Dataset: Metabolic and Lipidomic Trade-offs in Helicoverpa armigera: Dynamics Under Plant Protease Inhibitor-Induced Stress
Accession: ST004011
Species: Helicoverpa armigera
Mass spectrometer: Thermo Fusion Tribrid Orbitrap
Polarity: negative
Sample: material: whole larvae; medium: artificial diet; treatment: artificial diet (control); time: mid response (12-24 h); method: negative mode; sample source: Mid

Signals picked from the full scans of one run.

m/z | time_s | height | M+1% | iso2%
674.2252 | 168 | 3.3e4 | 32 | -
534.2375 | 168 | 3.1e4 | - | -
762.2777 | 168 | 2.9e4 | 38 | -
611.2549 | 168 | 2.6e4 | - | -
628.2286 | 168 | 2.4e4 | - | -
690.2778 | 168 | 2.3e4 | 37 | -
904.2695 | 168 | 2.1e4 | 46 | -
784.2689 | 168 | 1.8e4 | - | -
810.1999 | 168 | 1.5e4 | - | -
898.2519 | 168 | 1.3e4 | - | -
758.2657 | 168 | 1.3e4 | 47 | -
553.2976 | 168 | 1.2e4 | - | -
1001.6136 | 168 | 1.1e4 | - | -
992.6095 | 168 | 9.4e3 | - | -
852.2562 | 168 | 9.3e3 | - | -
553.2710 | 170 | 7.5e4 | 35 | 8
543.2668 | 170 | 4.9e4 | - | -
551.2997 | 170 | 3.9e4 | - | -
629.3158 | 170 | 2.8e4 | 46 | -
623.3219 | 170 | 2.7e4 | 44 | -
742.2125 | 170 | 2.5e4 | 36 | -
816.2170 | 170 | 2.5e4 | 35 | -
602.2248 | 170 | 1.9e4 | 39 | 41
578.3181 | 170 | 1.7e4 | 30 | -
407.1884 | 170 | 1.7e4 | - | -
670.2131 | 170 | 1.5e4 | - | -
665.2939 | 170 | 1.4e4 | 31 | -
365.2312 | 170 | 1.4e4 | - | -
434.2531 | 170 | 1.3e4 | - | -
679.2428 | 170 | 1.2e4 | - | -
404.2575 | 170 | 1.1e4 | - | -
407.2791 | 170 | 1.1e4 | - | -
738.2005 | 170 | 1.0e4 | - | -
832.1907 | 170 | 9.2e3 | - | -
658.2472 | 170 | 9.2e3 | - | -
542.2510 | 170 | 9.2e3 | - | -
582.3188 | 171 | 4.4e4 | 25 | -
611.3266 | 171 | 4.3e4 | - | -
566.3148 | 171 | 2.7e4 | 31 | -
621.2578 | 171 | 2.5e4 | - | -
396.1615 | 171 | 1.5e4 | - | -
764.2037 | 171 | 1.1e4 | - | -
561.2586 | 171 | 1.1e4 | - | -
734.4218 | 171 | 1.0e4 | - | -
605.2389 | 171 | 9.8e3 | - | -
812.5614 | 173 | 4.6e4 | 50 | 13
440.1513 | 173 | 4.4e4 | 23 | -
362.2470 | 173 | 4.2e4 | 17 | 29
395.1534 | 173 | 2.9e4 | - | -
502.2950 | 173 | 1.1e4 | - | -
486.2670 | 173 | 1.0e4 | - | -
424.1562 | 175 | 4.0e4 | 23 | -
381.2319 | 175 | 2.1e4 | - | -
578.3463 | 175 | 1.4e4 | - | -
1059.6639 | 177 | 6.3e4 | 59 | -
640.3469 | 177 | 1.2e4 | - | -
341.2334 | 177 | 1.2e4 | - | -
265.1481 | 177 | 1.0e4 | - | -
722.2983 | 177 | 9.3e3 | - | -
480.3098 | 178 | 9.2e4 | 23 | -
971.6117 | 178 | 7.9e4 | 42 | 25
738.2770 | 178 | 4.6e4 | 31 | -
1127.6511 | 178 | 3.4e4 | 43 | 17
624.2930 | 178 | 3.3e4 | 24 | -
1039.5996 | 178 | 3.0e4 | 63 | -
541.3086 | 178 | 2.6e4 | - | -
734.2650 | 178 | 2.5e4 | - | -
902.6250 | 178 | 2.1e4 | 71 | -
1107.5864 | 178 | 2.0e4 | 53 | -
1195.6389 | 178 | 1.7e4 | - | -
592.3035 | 178 | 1.6e4 | - | -
1017.6171 | 178 | 1.1e4 | 52 | -
1103.6512 | 180 | 5.1e4 | 51 | -
670.2893 | 180 | 4.8e4 | 34 | -
598.2900 | 180 | 4.6e4 | 27 | 23
806.2643 | 180 | 3.3e4 | 35 | -
1171.6395 | 180 | 2.9e4 | 48 | -
880.2686 | 180 | 2.7e4 | 37 | -
760.2674 | 180 | 2.2e4 | 22 | -
654.3113 | 180 | 1.7e4 | - | -
828.2551 | 180 | 1.6e4 | - | -
728.2779 | 180 | 1.1e4 | - | -
540.3776 | 180 | 1.1e4 | - | -
660.2908 | 180 | 1.1e4 | - | -
822.2371 | 180 | 9.3e3 | - | -
584.3576 | 180 | 9.2e3 | - | -
666.2778 | 182 | 3.3e4 | 35 | 22
874.2514 | 182 | 2.0e4 | 41 | -
948.2558 | 182 | 1.8e4 | - | -
947.6127 | 182 | 1.6e4 | 56 | -
896.2427 | 182 | 1.4e4 | - | -
754.2487 | 182 | 1.2e4 | - | -
1015.6010 | 182 | 1.2e4 | - | -
812.2813 | 184 | 5.7e4 | 37 | 12
540.3563 | 184 | 4.2e4 | 31 | -
692.2801 | 184 | 3.1e4 | - | -
409.2360 | 184 | 1.4e4 | - | -
942.2391 | 184 | 1.3e4 | - | -
981.6200 | 184 | 1.0e4 | - | -
802.2528 | 186 | 1.3e4 | - | -
